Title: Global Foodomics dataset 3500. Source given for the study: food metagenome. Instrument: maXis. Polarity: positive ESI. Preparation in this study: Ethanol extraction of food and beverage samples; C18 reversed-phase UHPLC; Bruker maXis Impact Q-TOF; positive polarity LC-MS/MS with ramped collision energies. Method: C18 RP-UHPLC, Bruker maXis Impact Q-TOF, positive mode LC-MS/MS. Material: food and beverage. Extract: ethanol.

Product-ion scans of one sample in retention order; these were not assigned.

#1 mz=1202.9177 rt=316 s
- Major (over 20%): 227.104; 295.148; 326.171; 394.216; 441.314; 491.256; 570.297; 709.378; 730.956; 735.375; 736.377; 1151.703; 1199.624; 1200.627

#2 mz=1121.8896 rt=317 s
- Major (over 20%): 120.082; 136.077; 169.135; 197.132; 211.147; 231.174; 292.133; 310.215; 421.176; 441.312; 730.958; 731.458; 801.888; 1094.683

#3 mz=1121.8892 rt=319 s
- Major (over 20%): 120.082; 136.078; 169.136; 197.130; 231.173; 258.111; 292.132; 395.232; 421.174; 441.313; 526.271; 673.354; 730.955; 731.469

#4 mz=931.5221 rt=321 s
- Major (over 20%): 136.078; 143.120; 169.136; 171.115; 231.173; 233.131; 261.127; 292.130; 649.327; 649.828; 723.360; 779.401; 779.903; 836.442

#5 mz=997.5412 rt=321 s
- Major (over 20%): 227.106; 249.130; 281.128; 299.138; 326.174; 340.165; 365.222; 453.248; 455.269; 475.226; 583.329; 584.330; 609.346; 638.357

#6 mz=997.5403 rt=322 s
- Major (over 20%): 227.106; 249.130; 281.127; 326.174; 340.165; 365.223; 453.250; 455.267; 475.227; 476.230; 583.329; 584.334; 638.354
- Minor (up to 20%): 609.346

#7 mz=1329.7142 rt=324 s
- Major (over 20%): 227.106; 326.175; 475.226; 583.327; 584.333; 1032.613; 1057.544; 1058.546
- Minor (up to 20%): 340.166; 453.251; 455.268; 476.230; 638.357; 1033.622

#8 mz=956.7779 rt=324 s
- Major (over 20%): 227.104; 249.130; 263.143; 326.172; 340.165; 455.269; 475.227; 583.329; 584.330; 638.359; 639.361; 867.969; 871.474; 933.545

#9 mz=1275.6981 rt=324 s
- Major (over 20%): 227.105; 326.174; 475.226; 476.230; 583.329; 638.359; 1057.546; 1058.549
- Minor (up to 20%): 455.270; 584.330; 867.969; 871.475; 1032.618; 1033.618

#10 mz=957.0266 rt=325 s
- Major (over 20%): 150.058; 227.105; 245.130; 249.132; 326.172; 340.165; 453.244; 455.266; 475.228; 583.329; 584.326; 638.365; 809.422; 933.549

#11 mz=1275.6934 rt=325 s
- Major (over 20%): 227.105; 326.174; 475.227; 476.231; 583.329; 638.356; 1032.615; 1057.546; 1058.548
- Minor (up to 20%): 455.270; 584.331; 867.966; 871.481; 1033.622

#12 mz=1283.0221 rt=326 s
- Major (over 20%): 227.105; 326.173; 475.226; 476.231; 583.330; 1057.552
- Minor (up to 20%): 245.131; 340.164; 584.339; 638.358; 1056.063; 1056.568; 1057.078; 1058.542

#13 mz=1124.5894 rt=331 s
- Major (over 20%): 319.170; 326.176; 390.205; 471.224; 491.255; 492.256; 570.293; 735.374; 736.382
- Minor (up to 20%): 120.084; 227.105; 487.257; 571.302; 806.415

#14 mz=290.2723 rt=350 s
- Major (over 20%): 242.251; 290.272
- Minor (up to 20%): 88.077; 118.087; 122.083; 214.221; 243.257; 272.265

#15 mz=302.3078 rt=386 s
- Major (over 20%): 284.298; 302.308
- Minor (up to 20%): 88.078; 106.085

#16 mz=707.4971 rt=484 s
- Major (over 20%): 707.498
- Minor (up to 20%): 184.076

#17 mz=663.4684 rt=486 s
- Major (over 20%): 663.468
- Minor (up to 20%): 622.031

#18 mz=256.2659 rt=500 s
- Major (over 20%): 256.267
- Minor (up to 20%): 88.078; 102.092; 130.123; 158.155; 172.168

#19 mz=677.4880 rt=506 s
- Major (over 20%): 184.075; 677.488
- Minor (up to 20%): 185.078

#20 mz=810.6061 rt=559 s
- Major (over 20%): 184.075
- Minor (up to 20%): 86.099; 125.001; 146.983; 185.079; 605.556; 627.539; 628.537; 669.619; 670.622; 751.525; 752.529; 807.575; 810.600

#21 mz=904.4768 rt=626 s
- Major (over 20%): 305.980; 904.479
- Minor (up to 20%): 102.094; 104.108; 146.985; 246.905; 288.971; 303.985; 306.982; 307.986; 599.510; 602.254; 802.521; 886.459

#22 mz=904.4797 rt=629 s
- Major (over 20%): 305.982; 904.477
- Minor (up to 20%): 104.108; 146.980; 283.998; 285.002; 289.989; 303.987; 306.982; 307.986; 459.244; 602.259; 603.260; 902.486

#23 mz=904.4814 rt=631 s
- Major (over 20%): 305.982; 306.980; 904.477
- Minor (up to 20%): 104.108; 289.985; 303.985; 307.984; 313.273; 602.254; 603.265; 902.489

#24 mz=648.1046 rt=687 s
- Major (over 20%): 648.104
- Minor (up to 20%): 157.107; 505.346; 645.546; 646.553

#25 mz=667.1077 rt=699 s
- Major (over 20%): 667.107
- Minor (up to 20%): 651.422; 651.769

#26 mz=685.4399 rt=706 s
- Major (over 20%): 685.437
- Minor (up to 20%): 683.428

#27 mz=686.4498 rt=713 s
- Major (over 20%): 686.450
- Minor (up to 20%): 80.950; 184.890; 216.925; 670.790; 671.112

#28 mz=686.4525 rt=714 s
- Major (over 20%): 686.452
- Minor (up to 20%): 423.264; 452.284; 475.287; 670.800; 671.135; 671.782; 683.437; 684.443

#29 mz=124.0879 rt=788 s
- Major (over 20%): 83.063; 124.088
- Minor (up to 20%): 64.930; 107.062; 122.097

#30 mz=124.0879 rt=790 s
- Major (over 20%): 83.063; 124.088
- Minor (up to 20%): 122.097

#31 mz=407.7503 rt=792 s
- Major (over 20%): 86.098; 125.002; 131.000; 143.000; 157.016; 163.015; 169.015; 174.990; 184.076; 189.005; 199.002; 199.028; 203.019; 334.170

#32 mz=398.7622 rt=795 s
- Major (over 20%): 319.195; 337.207
- Minor (up to 20%): 86.098; 115.963; 125.001; 133.972; 163.016; 184.073; 295.199; 313.206; 331.214; 338.211; 339.215; 355.219
